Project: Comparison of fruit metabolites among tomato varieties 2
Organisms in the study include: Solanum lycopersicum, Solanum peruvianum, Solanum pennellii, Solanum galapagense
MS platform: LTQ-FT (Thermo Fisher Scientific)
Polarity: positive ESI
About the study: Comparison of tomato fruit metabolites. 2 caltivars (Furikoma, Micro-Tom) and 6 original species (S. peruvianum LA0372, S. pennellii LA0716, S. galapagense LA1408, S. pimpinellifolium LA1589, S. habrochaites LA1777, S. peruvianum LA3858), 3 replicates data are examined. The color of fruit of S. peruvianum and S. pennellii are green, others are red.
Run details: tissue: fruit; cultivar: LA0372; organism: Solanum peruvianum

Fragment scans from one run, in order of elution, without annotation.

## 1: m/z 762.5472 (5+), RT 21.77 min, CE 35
739.6989 ... 136 / 895.9700 ... 308 / 898.9888 ... 105 / 899.8331 ... 124 / 911.0743 ... 79 / 913.1270 ... 104 / 915.1463 ... 72 / 915.7534 ... 135 / 917.2888 ... 181 / 919.5317 ... 221 / 920.1915 ... 470 / 924.1806 ... 999 / 924.8640 ... 452 / 927.4746 ... 112 / 1156.3538 ... 80 / 1160.6315 ... 192 / 1194.1343 ... 173 / 1197.5569 ... 83

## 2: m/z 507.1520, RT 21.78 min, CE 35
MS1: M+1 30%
163.1000 ... 246 / 247.2639 ... 292 / 265.1712 ... 225 / 327.2755 ... 169 / 345.0695 ... 279 / 363.3023 ... 372 / 368.4375 ... 178 / 375.0231 ... 250 / 376.3156 ... 221 / 416.9710 ... 201 / 426.1204 ... 168 / 446.3335 ... 192 / 447.7736 ... 301 / 453.3798 ... 249 / 471.0741 ... 841 / 488.7089 ... 459 / 489.3472 ... 999 / 490.2707 ... 284

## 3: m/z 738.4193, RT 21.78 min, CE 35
236.0758 ... 858 / 237.1329 ... 312 / 250.1770 ... 38 / 307.2247 ... 999 / 308.2287 ... 582 / 485.2908 ... 156 / 486.3107 ... 183 / 502.3263 ... 258 / 503.3020 ... 424 / 541.3045 ... 90 / 542.3134 ... 216 / 559.3653 ... 210 / 560.4767 ... 404 / 719.7614 ... 54 / 720.5839 ... 405 / 721.4776 ... 485

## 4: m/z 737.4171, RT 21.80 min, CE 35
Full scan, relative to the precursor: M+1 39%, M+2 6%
235.1165 ... 58 / 236.2522 ... 883 / 250.2518 ... 37 / 307.2182 ... 999 / 485.3338 ... 282 / 502.2864 ... 557 / 541.3431 ... 151 / 559.3393 ... 460 / 719.4036 ... 120 / 720.3518 ... 403

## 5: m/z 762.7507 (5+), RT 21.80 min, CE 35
734.1423 ... 107 / 736.1967 ... 164 / 891.6418 ... 132 / 896.0185 ... 320 / 899.4883 ... 176 / 912.8593 ... 141 / 915.7493 ... 182 / 916.8917 ... 94 / 917.5287 ... 173 / 920.0537 ... 632 / 924.1848 ... 999 / 924.7981 ... 699 / 927.1116 ... 180 / 1154.7498 ... 101 / 1160.4956 ... 293 / 1188.5500 ... 114 / 1194.1105 ... 209 / 1197.6285 ... 125

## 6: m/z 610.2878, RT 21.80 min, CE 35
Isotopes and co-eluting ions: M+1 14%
195.0582 ... 148 / 196.0816 ... 63 / 236.2068 ... 59 / 365.2383 ... 47 / 366.3054 ... 127 / 368.2545 ... 55 / 369.2632 ... 80 / 397.2195 ... 400 / 398.2323 ... 963 / 435.1774 ... 34 / 436.2386 ... 77 / 437.1505 ... 144 / 448.2238 ... 423 / 449.2256 ... 999 / 577.5892 ... 67 / 578.2778 ... 284 / 592.3216 ... 58 / 593.3429 ... 36

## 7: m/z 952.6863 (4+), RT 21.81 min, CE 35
896.0171 ... 118 / 917.4345 ... 130 / 919.8547 ... 272 / 924.3464 ... 661 / 1150.8256 ... 94 / 1156.5480 ... 88 / 1160.6758 ... 110 / 1182.6062 ... 103 / 1188.0890 ... 96 / 1193.8893 ... 256 / 1194.6812 ... 254 / 1198.7617 ... 141 / 1220.2029 ... 77 / 1221.3549 ... 58 / 1225.6116 ... 72 / 1226.4133 ... 362 / 1231.7690 ... 999 / 1232.3984 ... 861

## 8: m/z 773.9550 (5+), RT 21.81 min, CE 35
741.9072 ... 71 / 743.8508 ... 61 / 747.3268 ... 175 / 891.4836 ... 45 / 895.7856 ... 42 / 901.2651 ... 47 / 905.4752 ... 66 / 910.1555 ... 57 / 920.3455 ... 52 / 924.3491 ... 439 / 924.9753 ... 458 / 926.6006 ... 93 / 929.6783 ... 324 / 933.8586 ... 999 / 934.7268 ... 55 / 938.3321 ... 479 / 941.4058 ... 69 / 1193.9928 ... 103

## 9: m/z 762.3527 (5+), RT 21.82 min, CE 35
734.0914 ... 134 / 736.1187 ... 120 / 739.7353 ... 104 / 891.6467 ... 151 / 896.0354 ... 364 / 899.5231 ... 346 / 913.1082 ... 99 / 915.3504 ... 92 / 915.9882 ... 91 / 916.9922 ... 180 / 917.6988 ... 126 / 919.6535 ... 362 / 920.3318 ... 287 / 924.0187 ... 410 / 924.6211 ... 999 / 1160.2753 ... 237 / 1183.4141 ... 91 / 1194.5039 ... 203

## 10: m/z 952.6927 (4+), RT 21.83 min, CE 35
912.8800 ... 54 / 915.5010 ... 78 / 917.3151 ... 75 / 919.9749 ... 196 / 924.3682 ... 382 / 1160.4159 ... 57 / 1161.0481 ... 34 / 1182.7185 ... 47 / 1188.9536 ... 70 / 1193.7894 ... 110 / 1194.5139 ... 204 / 1198.9832 ... 118 / 1220.0885 ... 37 / 1226.1948 ... 201 / 1227.0602 ... 35 / 1231.4004 ... 140 / 1232.1339 ... 999 / 1235.9595 ... 42

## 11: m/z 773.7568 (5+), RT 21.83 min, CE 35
741.9438 ... 85 / 744.0062 ... 57 / 747.4861 ... 122 / 891.4398 ... 54 / 896.6028 ... 48 / 899.4514 ... 48 / 905.9850 ... 121 / 920.0601 ... 58 / 924.4268 ... 430 / 925.0693 ... 694 / 926.6663 ... 51 / 927.3335 ... 58 / 929.8129 ... 210 / 933.4697 ... 48 / 934.0835 ... 999 / 938.6384 ... 424 / 1194.0295 ... 146 / 1194.9498 ... 56

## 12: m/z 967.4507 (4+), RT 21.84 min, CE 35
925.2401 ... 68 / 929.7225 ... 107 / 931.1958 ... 62 / 934.0792 ... 284 / 938.6308 ... 350 / 1160.6079 ... 67 / 1188.3315 ... 68 / 1194.3984 ... 159 / 1198.5917 ... 64 / 1201.3466 ... 48 / 1212.7170 ... 76 / 1213.6215 ... 266 / 1232.2183 ... 131 / 1232.8805 ... 332 / 1239.1016 ... 69 / 1244.8879 ... 209 / 1245.6116 ... 61 / 1251.0673 ... 999

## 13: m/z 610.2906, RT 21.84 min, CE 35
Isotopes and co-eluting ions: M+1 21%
195.1546 ... 128 / 196.1704 ... 59 / 236.2299 ... 67 / 337.4169 ... 35 / 365.2346 ... 89 / 366.2830 ... 126 / 368.2920 ... 53 / 369.2759 ... 116 / 397.2355 ... 438 / 398.2385 ... 999 / 436.3946 ... 89 / 437.2433 ... 105 / 448.2228 ... 468 / 449.2520 ... 932 / 577.5749 ... 43 / 578.3085 ... 312 / 592.1605 ... 62 / 593.2867 ... 38

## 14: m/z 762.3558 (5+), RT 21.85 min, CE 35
734.1387 ... 84 / 739.6075 ... 63 / 891.8691 ... 116 / 895.9323 ... 232 / 899.3708 ... 75 / 909.0159 ... 50 / 912.9143 ... 107 / 915.6157 ... 111 / 917.3925 ... 131 / 919.8725 ... 524 / 924.2840 ... 999 / 924.9676 ... 307 / 927.0999 ... 173 / 1154.7517 ... 60 / 1160.6593 ... 208 / 1188.3423 ... 65 / 1194.4240 ... 181 / 1197.5420 ... 115

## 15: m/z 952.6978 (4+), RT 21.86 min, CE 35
915.6288 ... 88 / 917.2504 ... 100 / 919.8566 ... 283 / 924.2816 ... 459 / 1156.1962 ... 73 / 1160.4967 ... 81 / 1188.6193 ... 114 / 1194.2366 ... 213 / 1194.8926 ... 66 / 1197.8350 ... 47 / 1198.8806 ... 129 / 1199.6473 ... 55 / 1220.2607 ... 62 / 1225.8750 ... 78 / 1226.5607 ... 129 / 1231.9127 ... 999 / 1232.6597 ... 259 / 1235.5846 ... 42

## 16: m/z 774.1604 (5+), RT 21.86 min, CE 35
741.8053 ... 45 / 744.0225 ... 41 / 747.4214 ... 149 / 895.6500 ... 42 / 901.4260 ... 50 / 905.6431 ... 57 / 910.1628 ... 50 / 920.5073 ... 53 / 924.0163 ... 43 / 924.7706 ... 872 / 925.7519 ... 45 / 927.0605 ... 100 / 929.1130 ... 49 / 929.7534 ... 168 / 933.9943 ... 999 / 937.8610 ... 36 / 938.4998 ... 308 / 1194.2666 ... 182

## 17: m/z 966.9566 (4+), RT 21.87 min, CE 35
925.1127 ... 45 / 927.2310 ... 38 / 929.9322 ... 112 / 931.6930 ... 39 / 934.2068 ... 359 / 937.9927 ... 37 / 938.6099 ... 271 / 1194.4149 ... 148 / 1199.2401 ... 41 / 1207.5881 ... 105 / 1213.0188 ... 145 / 1213.7566 ... 135 / 1232.5154 ... 235 / 1233.1797 ... 120 / 1239.7344 ... 50 / 1244.8723 ... 130 / 1245.4978 ... 137 / 1251.0731 ... 999

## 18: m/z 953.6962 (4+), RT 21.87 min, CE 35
915.7979 ... 120 / 917.5017 ... 155 / 919.6678 ... 97 / 920.4521 ... 248 / 924.5026 ... 673 / 1156.9697 ... 88 / 1160.4080 ... 69 / 1188.4211 ... 61 / 1194.0254 ... 123 / 1194.7474 ... 437 / 1198.5032 ... 64 / 1199.3917 ... 194 / 1220.4900 ... 56 / 1221.2626 ... 62 / 1226.0996 ... 153 / 1226.8164 ... 172 / 1231.9663 ... 999 / 1232.7633 ... 845

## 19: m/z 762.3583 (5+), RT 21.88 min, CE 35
734.2115 ... 87 / 736.0048 ... 67 / 739.9603 ... 96 / 891.4368 ... 102 / 896.1428 ... 175 / 899.6412 ... 132 / 915.3334 ... 88 / 917.3979 ... 112 / 919.5137 ... 113 / 920.2788 ... 329 / 924.3660 ... 999 / 925.2354 ... 93 / 927.7537 ... 78 / 1156.3640 ... 77 / 1160.3174 ... 153 / 1188.3285 ... 77 / 1194.2068 ... 148 / 1197.8485 ... 102

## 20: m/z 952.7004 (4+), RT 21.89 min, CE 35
896.0698 ... 60 / 911.2636 ... 50 / 913.0392 ... 48 / 915.3882 ... 50 / 919.9413 ... 307 / 924.2995 ... 457 / 1144.7095 ... 49 / 1156.5204 ... 69 / 1160.6949 ... 99 / 1193.9385 ... 160 / 1194.5939 ... 260 / 1198.5287 ... 65 / 1199.3896 ... 95 / 1225.6858 ... 119 / 1226.5297 ... 116 / 1231.8583 ... 999 / 1232.5210 ... 365 / 1235.8379 ... 75

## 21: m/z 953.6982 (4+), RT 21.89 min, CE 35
912.7912 ... 55 / 915.4783 ... 80 / 916.2639 ... 72 / 917.4527 ... 130 / 920.0367 ... 209 / 920.7415 ... 57 / 924.3739 ... 539 / 925.0857 ... 101 / 1188.3601 ... 59 / 1194.3927 ... 297 / 1195.1121 ... 117 / 1199.0524 ... 123 / 1199.8229 ... 66 / 1220.2800 ... 74 / 1225.8036 ... 70 / 1226.4749 ... 239 / 1232.0266 ... 999 / 1232.7844 ... 587

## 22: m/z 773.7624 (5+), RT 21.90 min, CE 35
743.8659 ... 66 / 747.4995 ... 127 / 895.9385 ... 47 / 901.3364 ... 39 / 905.6640 ... 93 / 910.3434 ... 51 / 922.7829 ... 32 / 924.7579 ... 763 / 925.8080 ... 32 / 926.7919 ... 48 / 929.6634 ... 265 / 931.0683 ... 33 / 934.0307 ... 999 / 938.4758 ... 343 / 1156.3872 ... 35 / 1188.2603 ... 44 / 1194.0933 ... 109

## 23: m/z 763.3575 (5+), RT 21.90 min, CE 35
734.2468 ... 132 / 736.5219 ... 51 / 739.7930 ... 113 / 891.8192 ... 121 / 896.1234 ... 263 / 899.7651 ... 127 / 913.1118 ... 99 / 915.6050 ... 91 / 916.4775 ... 61 / 917.4575 ... 105 / 920.2424 ... 511 / 924.0974 ... 324 / 924.9666 ... 999 / 927.5358 ... 130 / 1160.8502 ... 149 / 1188.6228 ... 62 / 1194.1064 ... 98 / 1194.8995 ... 89

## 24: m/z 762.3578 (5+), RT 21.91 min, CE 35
730.7035 ... 141 / 736.0460 ... 114 / 739.6374 ... 171 / 895.4910 ... 172 / 896.1901 ... 258 / 899.0820 ... 201 / 899.8207 ... 210 / 908.6867 ... 112 / 915.5685 ... 203 / 917.4442 ... 224 / 920.0259 ... 793 / 924.1070 ... 999 / 924.7503 ... 726 / 927.4091 ... 263 / 1160.7650 ... 254 / 1193.8776 ... 127 / 1194.5327 ... 151 / 1197.6104 ... 180

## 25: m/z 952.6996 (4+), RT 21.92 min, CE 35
896.2522 ... 57 / 915.5944 ... 84 / 917.0486 ... 108 / 919.8499 ... 275 / 924.3584 ... 526 / 1154.7971 ... 40 / 1156.4062 ... 45 / 1161.0850 ... 68 / 1188.5449 ... 96 / 1193.5254 ... 81 / 1194.4128 ... 232 / 1198.5928 ... 111 / 1199.3685 ... 70 / 1221.3015 ... 31 / 1226.2700 ... 290 / 1231.3892 ... 297 / 1232.1852 ... 999 / 1235.7366 ... 47

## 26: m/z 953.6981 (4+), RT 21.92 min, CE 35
915.6909 ... 126 / 917.3002 ... 77 / 920.0988 ... 356 / 924.2083 ... 357 / 924.8214 ... 235 / 1157.5269 ... 56 / 1160.5754 ... 81 / 1188.4316 ... 159 / 1189.2628 ... 59 / 1193.9801 ... 275 / 1194.7173 ... 324 / 1198.8022 ... 63 / 1199.5809 ... 96 / 1226.2063 ... 322 / 1226.9304 ... 163 / 1231.9746 ... 999 / 1232.7095 ... 680 / 1236.2537 ... 97

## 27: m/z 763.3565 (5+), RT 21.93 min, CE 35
739.9052 ... 69 / 891.8179 ... 103 / 896.0876 ... 141 / 896.8542 ... 64 / 899.5200 ... 81 / 913.0931 ... 47 / 915.4593 ... 72 / 916.1121 ... 75 / 917.1520 ... 63 / 920.1485 ... 338 / 921.0301 ... 61 / 924.6768 ... 999 / 926.1242 ... 48 / 927.4147 ... 81 / 1154.8806 ... 51 / 1160.3558 ... 55 / 1161.0530 ... 150 / 1194.4944 ... 127

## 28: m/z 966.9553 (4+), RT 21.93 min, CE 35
929.9518 ... 116 / 934.1344 ... 503 / 938.1652 ... 322 / 938.8546 ... 272 / 1193.8712 ... 106 / 1194.6246 ... 209 / 1198.8448 ... 93 / 1207.0103 ... 131 / 1207.8323 ... 96 / 1213.1580 ... 494 / 1214.0291 ... 119 / 1232.4161 ... 298 / 1233.0474 ... 251 / 1239.4075 ... 123 / 1244.9067 ... 271 / 1245.6616 ... 143 / 1250.6312 ... 914 / 1251.3318 ... 999

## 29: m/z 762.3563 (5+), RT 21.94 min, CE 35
734.0181 ... 106 / 736.2042 ... 92 / 739.7740 ... 143 / 891.9835 ... 103 / 896.1370 ... 231 / 899.2409 ... 127 / 912.9573 ... 95 / 915.6157 ... 169 / 917.2952 ... 174 / 920.0151 ... 517 / 923.8764 ... 166 / 924.5168 ... 999 / 927.0523 ... 102 / 927.6758 ... 97 / 1154.7996 ... 103 / 1160.4429 ... 190 / 1194.7463 ... 121 / 1197.9277 ... 87

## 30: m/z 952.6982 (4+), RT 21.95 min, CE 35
913.0877 ... 87 / 916.0881 ... 79 / 917.3322 ... 103 / 919.9952 ... 275 / 924.2999 ... 532 / 1160.0929 ... 70 / 1160.9485 ... 91 / 1183.6917 ... 57 / 1188.7639 ... 139 / 1194.3737 ... 543 / 1198.5435 ... 99 / 1199.3673 ... 106 / 1219.8796 ... 63 / 1220.9264 ... 64 / 1225.6620 ... 123 / 1226.4266 ... 335 / 1231.6274 ... 800 / 1232.4033 ... 999

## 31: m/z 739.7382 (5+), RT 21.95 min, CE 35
713.4674 ... 54 / 717.1083 ... 47 / 858.8790 ... 31 / 867.7100 ... 166 / 887.2847 ... 64 / 889.0615 ... 66 / 891.2651 ... 72 / 891.8711 ... 171 / 896.0517 ... 999 / 1156.5457 ... 37

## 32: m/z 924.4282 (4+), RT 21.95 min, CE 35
867.6234 ... 38 / 884.7763 ... 46 / 887.0749 ... 49 / 889.0925 ... 62 / 891.0972 ... 58 / 891.7276 ... 139 / 895.9903 ... 449 / 1144.7899 ... 65 / 1150.8955 ... 90 / 1156.2947 ... 154 / 1156.9717 ... 93 / 1188.4731 ... 257 / 1193.6687 ... 105 / 1194.2939 ... 999

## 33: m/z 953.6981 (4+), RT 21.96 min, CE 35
913.1724 ... 62 / 915.5963 ... 77 / 917.5038 ... 121 / 918.2723 ... 63 / 919.8185 ... 232 / 920.5898 ... 141 / 924.4025 ... 656 / 925.1252 ... 114 / 1160.5474 ... 73 / 1188.5615 ... 67 / 1193.9919 ... 115 / 1194.8086 ... 425 / 1199.1923 ... 209 / 1226.1542 ... 260 / 1227.0038 ... 181 / 1231.9089 ... 999 / 1232.6356 ... 869 / 1233.4175 ... 108

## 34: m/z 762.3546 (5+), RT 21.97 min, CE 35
734.1700 ... 134 / 739.6191 ... 100 / 887.3979 ... 70 / 891.6390 ... 101 / 895.6140 ... 145 / 896.2746 ... 201 / 899.1614 ... 86 / 899.9956 ... 80 / 917.1506 ... 114 / 919.9454 ... 504 / 923.8743 ... 150 / 924.5455 ... 999 / 927.2130 ... 145 / 1160.2915 ... 98 / 1161.0305 ... 102 / 1188.7882 ... 77 / 1194.3319 ... 144 / 1197.3782 ... 78

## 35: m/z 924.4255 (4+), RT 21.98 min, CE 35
863.6709 ... 31 / 884.3329 ... 31 / 884.9637 ... 35 / 887.6005 ... 37 / 888.9492 ... 71 / 891.1794 ... 44 / 891.8443 ... 163 / 896.0220 ... 443 / 1145.2750 ... 53 / 1150.7151 ... 62 / 1156.3169 ... 150 / 1156.9675 ... 80 / 1182.6406 ... 52 / 1188.3853 ... 218 / 1189.2246 ... 44 / 1193.6895 ... 69 / 1194.3705 ... 999

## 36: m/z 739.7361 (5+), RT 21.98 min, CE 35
713.5414 ... 52 / 717.1528 ... 46 / 863.3880 ... 38 / 867.7339 ... 150 / 887.1145 ... 52 / 889.2535 ... 46 / 891.6916 ... 214 / 896.0312 ... 999

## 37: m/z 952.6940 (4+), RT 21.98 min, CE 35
896.0521 ... 111 / 913.0068 ... 74 / 915.4681 ... 98 / 916.0856 ... 67 / 917.2730 ... 105 / 919.9641 ... 379 / 924.4069 ... 632 / 1160.2542 ... 73 / 1161.0345 ... 116 / 1188.2079 ... 133 / 1194.1785 ... 320 / 1194.8660 ... 192 / 1198.8450 ... 139 / 1220.6981 ... 67 / 1225.7288 ... 94 / 1226.5498 ... 208 / 1231.8252 ... 999 / 1232.5935 ... 676

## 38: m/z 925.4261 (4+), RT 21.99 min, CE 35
885.0233 ... 91 / 887.3155 ... 56 / 889.1541 ... 61 / 891.8050 ... 282 / 895.5679 ... 58 / 896.1951 ... 717 / 896.9689 ... 90 / 1118.9176 ... 51 / 1151.1060 ... 54 / 1156.5873 ... 203 / 1157.3599 ... 186 / 1182.7504 ... 67 / 1183.6093 ... 52 / 1188.3999 ... 208 / 1189.0496 ... 139 / 1189.6985 ... 53 / 1194.2424 ... 977 / 1194.9453 ... 999

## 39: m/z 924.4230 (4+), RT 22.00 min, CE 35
884.7213 ... 37 / 887.3723 ... 77 / 889.2859 ... 69 / 891.4434 ... 82 / 892.1030 ... 84 / 896.0225 ... 585 / 1145.0757 ... 64 / 1150.5190 ... 87 / 1151.2659 ... 42 / 1156.2661 ... 146 / 1157.0237 ... 236 / 1179.9255 ... 37 / 1182.7339 ... 46 / 1184.8458 ... 45 / 1188.1926 ... 139 / 1188.8831 ... 168 / 1194.1140 ... 999 / 1194.8610 ... 326

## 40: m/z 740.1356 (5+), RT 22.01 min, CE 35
713.5401 ... 34 / 717.1074 ... 70 / 867.7629 ... 149 / 887.3563 ... 68 / 888.9104 ... 62 / 891.6483 ... 215 / 895.4375 ... 54 / 896.0471 ... 999

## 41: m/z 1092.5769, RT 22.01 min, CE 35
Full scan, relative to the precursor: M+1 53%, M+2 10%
1032.4225 ... 999 / 1074.5465 ... 75

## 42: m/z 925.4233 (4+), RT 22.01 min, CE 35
887.4319 ... 55 / 888.7373 ... 39 / 891.7457 ... 113 / 892.6268 ... 32 / 896.2429 ... 446 / 1118.8359 ... 31 / 1144.3571 ... 34 / 1145.4159 ... 38 / 1150.7114 ... 45 / 1151.4841 ... 39 / 1156.5840 ... 85 / 1157.2468 ... 77 / 1188.6490 ... 145 / 1189.4583 ... 61 / 1194.6542 ... 999

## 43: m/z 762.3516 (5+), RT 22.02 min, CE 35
734.1066 ... 78 / 736.0930 ... 69 / 739.5599 ... 93 / 891.5076 ... 106 / 895.8567 ... 261 / 899.3937 ... 200 / 912.8064 ... 103 / 915.3081 ... 158 / 917.2073 ... 132 / 919.8875 ... 400 / 924.3591 ... 999 / 926.8601 ... 90 / 1122.8562 ... 51 / 1160.1390 ... 62 / 1160.7639 ... 202 / 1188.7571 ... 71 / 1194.1875 ... 124 / 1197.5911 ... 132

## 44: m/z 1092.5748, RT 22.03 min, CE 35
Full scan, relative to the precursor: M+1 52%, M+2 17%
1032.4390 ... 999 / 1074.4448 ... 93

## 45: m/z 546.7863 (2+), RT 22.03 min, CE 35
255.1720 ... 224 / 404.8362 ... 544 / 415.3636 ... 164 / 435.2838 ... 183 / 472.1739 ... 319 / 483.8323 ... 200 / 489.6512 ... 211 / 497.8455 ... 530 / 509.4886 ... 222 / 528.0280 ... 334 / 533.4096 ... 999 / 535.0507 ... 360 / 571.2433 ... 185 / 583.0782 ... 547 / 642.4111 ... 376 / 736.5956 ... 412 / 767.3640 ... 188 / 808.1921 ... 212

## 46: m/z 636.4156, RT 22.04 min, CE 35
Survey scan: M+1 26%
435.2901 ... 30 / 547.2318 ... 95 / 576.4158 ... 999 / 618.3808 ... 53

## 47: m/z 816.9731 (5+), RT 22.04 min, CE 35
787.2659 ... 91 / 788.4297 ... 82 / 790.6838 ... 269 / 794.2040 ... 196 / 945.4985 ... 57 / 950.1429 ... 130 / 953.3824 ... 86 / 954.9700 ... 48 / 959.6135 ... 154 / 964.1776 ... 184 / 978.8262 ... 992 / 981.0340 ... 47 / 983.7359 ... 345 / 985.6125 ... 47 / 988.0710 ... 875 / 992.5044 ... 999 / 1232.6532 ... 60 / 1266.3059 ... 168

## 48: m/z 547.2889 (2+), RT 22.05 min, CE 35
255.1673 ... 679 / 273.2293 ... 399 / 404.7944 ... 310 / 435.3159 ... 767 / 475.1805 ... 190 / 483.2684 ... 209 / 498.1984 ... 999 / 519.7515 ... 195 / 529.2951 ... 711 / 533.5234 ... 367 / 534.9274 ... 774 / 535.6293 ... 638 / 571.4287 ... 203 / 583.4355 ... 433 / 642.3547 ... 223 / 682.3657 ... 332 / 737.1918 ... 530 / 808.3143 ... 187

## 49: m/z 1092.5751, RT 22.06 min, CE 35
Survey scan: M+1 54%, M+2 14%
1032.4586 ... 999 / 1074.4474 ... 78

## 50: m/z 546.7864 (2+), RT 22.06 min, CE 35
255.2317 ... 380 / 404.7073 ... 433 / 472.4603 ... 186 / 475.3348 ... 271 / 484.0994 ... 191 / 491.6893 ... 195 / 497.6400 ... 382 / 498.2706 ... 323 / 509.7059 ... 273 / 528.2704 ... 547 / 533.4523 ... 999 / 534.7333 ... 361 / 571.1841 ... 220 / 572.1898 ... 193 / 582.8598 ... 883 / 642.3384 ... 446 / 680.5200 ... 268 / 736.8469 ... 822

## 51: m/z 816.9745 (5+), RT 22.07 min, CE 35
786.9199 ... 65 / 790.6703 ... 358 / 794.2300 ... 156 / 945.8040 ... 60 / 950.0583 ... 126 / 953.0202 ... 41 / 953.6638 ... 51 / 955.3469 ... 108 / 959.7097 ... 181 / 964.1889 ... 215 / 978.7339 ... 796 / 983.7961 ... 261 / 985.5378 ... 50 / 988.0443 ... 798 / 991.8323 ... 42 / 992.5245 ... 999 / 1265.8634 ... 42 / 1266.5011 ... 152

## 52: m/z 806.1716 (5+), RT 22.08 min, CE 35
775.9990 ... 80 / 777.3151 ... 67 / 779.5281 ... 74 / 782.8414 ... 110 / 945.4809 ... 96 / 950.0611 ... 224 / 953.0489 ... 53 / 953.7053 ... 129 / 969.3527 ... 79 / 970.0557 ... 65 / 971.1831 ... 58 / 973.3984 ... 45 / 974.0932 ... 339 / 977.8642 ... 165 / 978.5776 ... 999 / 981.3026 ... 81 / 1232.4458 ... 61 / 1269.7855 ... 46

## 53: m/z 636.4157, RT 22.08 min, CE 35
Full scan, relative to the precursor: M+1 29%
435.3227 ... 35 / 547.2926 ... 95 / 576.3615 ... 999 / 618.4002 ... 43

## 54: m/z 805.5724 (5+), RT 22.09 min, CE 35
773.9034 ... 54 / 775.8683 ... 42 / 777.0473 ... 37 / 779.3471 ... 122 / 782.8529 ... 116 / 949.9725 ... 181 / 953.3787 ... 85 / 954.0904 ... 50 / 966.9275 ... 44 / 969.5513 ... 75 / 971.4814 ... 32 / 973.9092 ... 318 / 978.3334 ... 999 / 981.3674 ... 77 / 1225.8777 ... 45 / 1232.3907 ... 83 / 1266.0106 ... 38 / 1269.7006 ... 39

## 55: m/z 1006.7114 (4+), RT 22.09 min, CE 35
946.0444 ... 68 / 969.7469 ... 168 / 971.2069 ... 60 / 974.1053 ... 338 / 978.3771 ... 656 / 1220.3494 ... 43 / 1226.3889 ... 44 / 1254.7714 ... 59 / 1260.2352 ... 155 / 1261.1392 ... 84 / 1265.2371 ... 47 / 1266.4323 ... 378 / 1271.0204 ... 64 / 1292.3590 ... 76 / 1297.6777 ... 99 / 1298.5012 ... 166 / 1303.6576 ... 524 / 1304.4124 ... 999

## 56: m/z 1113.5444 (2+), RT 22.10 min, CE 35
444.2946 ... 298 / 504.3792 ... 346 / 606.2440 ... 228 / 666.2805 ... 287 / 774.6520 ... 719 / 804.3060 ... 427 / 804.9578 ... 708 / 855.5861 ... 497 / 885.3494 ... 845 / 885.9983 ... 999 / 966.7249 ... 526 / 1032.2981 ... 252 / 1032.9532 ... 505 / 1044.3887 ... 314 / 1047.6951 ... 865 / 1083.7880 ... 320 / 1722.4495 ... 287 / 1723.5267 ... 359

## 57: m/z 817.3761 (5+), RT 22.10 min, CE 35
787.0718 ... 124 / 790.6403 ... 301 / 794.4166 ... 192 / 945.3553 ... 66 / 949.9930 ... 65 / 953.4656 ... 106 / 954.9743 ... 105 / 960.1068 ... 113 / 963.6995 ... 48 / 964.3857 ... 147 / 974.4243 ... 62 / 978.7871 ... 831 / 981.4120 ... 59 / 983.5771 ... 349 / 988.0261 ... 904 / 992.5320 ... 999 / 1265.9916 ... 75 / 1266.6569 ... 76

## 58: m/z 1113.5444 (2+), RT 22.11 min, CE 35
444.3881 ... 224 / 504.4005 ... 252 / 606.4115 ... 154 / 666.3302 ... 218 / 744.5084 ... 144 / 774.3830 ... 363 / 804.3816 ... 607 / 855.4626 ... 229 / 885.3660 ... 999 / 966.3279 ... 279 / 1032.4324 ... 318 / 1044.4597 ... 280 / 1047.2678 ... 357 / 1083.4663 ... 130 / 1206.3700 ... 100 / 1266.3940 ... 169 / 1560.5887 ... 292 / 1722.5106 ... 241

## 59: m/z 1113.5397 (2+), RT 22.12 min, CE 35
504.2961 ... 220 / 606.3085 ... 116 / 666.3588 ... 165 / 744.6949 ... 108 / 774.6656 ... 311 / 804.6099 ... 463 / 855.6877 ... 272 / 885.6333 ... 999 / 966.7560 ... 265 / 1032.6868 ... 240 / 1044.4255 ... 140 / 1045.3496 ... 117 / 1047.6642 ... 354 / 1266.4329 ... 105 / 1560.5802 ... 115 / 1561.5511 ... 127 / 1722.4856 ... 165 / 1723.4752 ... 165

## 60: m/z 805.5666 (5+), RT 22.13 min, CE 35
777.2556 ... 69 / 779.3692 ... 76 / 782.9494 ... 125 / 924.7574 ... 49 / 941.0804 ... 36 / 945.4904 ... 92 / 950.0607 ... 140 / 953.2534 ... 81 / 953.9319 ... 50 / 969.4551 ... 74 / 971.2147 ... 66 / 973.5064 ... 68 / 974.1511 ... 226 / 978.3246 ... 999 / 979.3489 ... 50 / 981.1113 ... 63 / 1232.5835 ... 71 / 1266.0809 ... 38

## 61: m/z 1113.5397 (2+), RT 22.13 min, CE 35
444.4382 ... 196 / 504.3835 ... 274 / 606.2566 ... 158 / 666.3387 ... 361 / 774.3719 ... 460 / 804.4095 ... 612 / 855.3925 ... 396 / 885.3043 ... 999 / 966.4586 ... 267 / 1002.3989 ... 106 / 1032.3879 ... 471 / 1044.4399 ... 260 / 1047.3049 ... 462 / 1083.4084 ... 176 / 1266.4211 ... 175 / 1560.6482 ... 338 / 1607.5585 ... 191 / 1722.4049 ... 331

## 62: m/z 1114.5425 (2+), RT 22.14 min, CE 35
444.3758 ... 180 / 504.2963 ... 167 / 606.3476 ... 151 / 666.2985 ... 216 / 774.6843 ... 386 / 775.3495 ... 136 / 804.6840 ... 522 / 855.7452 ... 263 / 885.4744 ... 404 / 886.0977 ... 999 / 966.8436 ... 288 / 1032.7979 ... 291 / 1045.4744 ... 122 / 1047.9458 ... 430 / 1084.0413 ... 217 / 1561.5922 ... 227 / 1722.6412 ... 148 / 1723.5792 ... 331

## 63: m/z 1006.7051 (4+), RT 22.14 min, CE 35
965.3049 ... 80 / 967.2188 ... 110 / 971.1578 ... 153 / 973.6133 ... 134 / 974.2737 ... 269 / 978.1199 ... 368 / 978.7626 ... 337 / 1225.9822 ... 136 / 1228.5471 ... 96 / 1232.7617 ... 120 / 1260.6187 ... 125 / 1265.9258 ... 153 / 1266.7750 ... 354 / 1270.6674 ... 78 / 1298.1479 ... 306 / 1298.9711 ... 97 / 1303.6813 ... 469 / 1304.4041 ... 999

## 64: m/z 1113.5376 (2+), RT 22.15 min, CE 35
444.3286 ... 160 / 504.2841 ... 232 / 606.2701 ... 82 / 666.3790 ... 155 / 774.6396 ... 317 / 804.6223 ... 518 / 855.6493 ... 263 / 885.6462 ... 999 / 966.7504 ... 283 / 1032.7386 ... 333 / 1044.5078 ... 113 / 1047.3069 ... 86 / 1047.9082 ... 177 / 1083.7139 ... 122 / 1266.3896 ... 107 / 1560.4420 ... 112 / 1722.4735 ... 160 / 1723.5651 ... 170

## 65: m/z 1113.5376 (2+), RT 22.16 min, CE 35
444.3402 ... 151 / 504.3664 ... 178 / 606.3486 ... 188 / 657.4041 ... 65 / 666.2043 ... 222 / 744.3881 ... 163 / 774.3403 ... 234 / 804.3456 ... 625 / 855.3579 ... 262 / 885.4044 ... 999 / 966.3566 ... 229 / 1032.2820 ... 223 / 1044.3289 ... 153 / 1047.2820 ... 211 / 1083.3711 ... 133 / 1266.2900 ... 101 / 1560.4852 ... 192 / 1722.5138 ... 167

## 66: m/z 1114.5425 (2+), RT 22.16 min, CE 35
444.4128 ... 86 / 504.3061 ... 181 / 606.4232 ... 92 / 666.3226 ... 114 / 738.8608 ... 100 / 774.7921 ... 355 / 804.7623 ... 568 / 856.0856 ... 162 / 885.7756 ... 999 / 966.7330 ... 167 / 1032.8442 ... 365 / 1047.8997 ... 320 / 1083.9448 ... 134 / 1266.3864 ... 98 / 1267.4675 ... 93 / 1561.5184 ... 138 / 1608.4788 ... 93 / 1723.5525 ... 158

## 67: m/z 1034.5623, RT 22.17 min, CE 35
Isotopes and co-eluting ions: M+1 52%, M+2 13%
578.3647 ... 44 / 902.5710 ... 61 / 1016.4731 ... 999

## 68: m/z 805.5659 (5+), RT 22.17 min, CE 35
777.2669 ... 67 / 779.3346 ... 71 / 782.8572 ... 118 / 944.8981 ... 34 / 945.7407 ... 84 / 950.0478 ... 193 / 953.4194 ... 103 / 969.1101 ... 33 / 969.7832 ... 58 / 971.1420 ... 76 / 973.7751 ... 307 / 974.4116 ... 103 / 978.3245 ... 999 / 979.4261 ... 31 / 981.4688 ... 56 / 1232.3271 ... 33 / 1259.5745 ... 31 / 1266.3151 ... 36

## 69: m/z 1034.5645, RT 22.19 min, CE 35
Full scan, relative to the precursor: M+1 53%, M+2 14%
416.3839 ... 60 / 578.5281 ... 48 / 902.6432 ... 60 / 1016.4734 ... 999

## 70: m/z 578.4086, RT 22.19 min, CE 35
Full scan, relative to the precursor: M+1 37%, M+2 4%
255.1893 ... 148 / 560.4114 ... 999 / 561.4171 ... 50

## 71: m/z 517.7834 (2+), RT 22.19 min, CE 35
163.1729 ... 222 / 182.1557 ... 162 / 231.4155 ... 149 / 267.2322 ... 281 / 311.0959 ... 336 / 325.1205 ... 165 / 334.3910 ... 175 / 341.1928 ... 164 / 358.1989 ... 467 / 426.8565 ... 206 / 427.7228 ... 189 / 454.9180 ... 293 / 463.0356 ... 198 / 471.2952 ... 257 / 499.0255 ... 999 / 500.3183 ... 297 / 505.9483 ... 267 / 591.0024 ... 173

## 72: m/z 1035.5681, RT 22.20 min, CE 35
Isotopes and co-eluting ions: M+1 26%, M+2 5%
416.3897 ... 35 / 417.4790 ... 34 / 903.5955 ... 57 / 1017.5007 ... 999

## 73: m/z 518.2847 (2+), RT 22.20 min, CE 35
211.1487 ... 116 / 228.3385 ... 100 / 299.1260 ... 207 / 356.4386 ... 181 / 381.3191 ... 105 / 385.3586 ... 115 / 396.2435 ... 152 / 430.1901 ... 211 / 432.4742 ... 179 / 436.9365 ... 121 / 454.5231 ... 241 / 474.7407 ... 548 / 481.8253 ... 261 / 482.5789 ... 133 / 500.4919 ... 999 / 508.9219 ... 370 / 556.0047 ... 143 / 579.2559 ... 236

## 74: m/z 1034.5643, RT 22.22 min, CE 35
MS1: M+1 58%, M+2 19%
398.4357 ... 36 / 416.4420 ... 63 / 578.4310 ... 55 / 902.4952 ... 67 / 1016.5116 ... 999
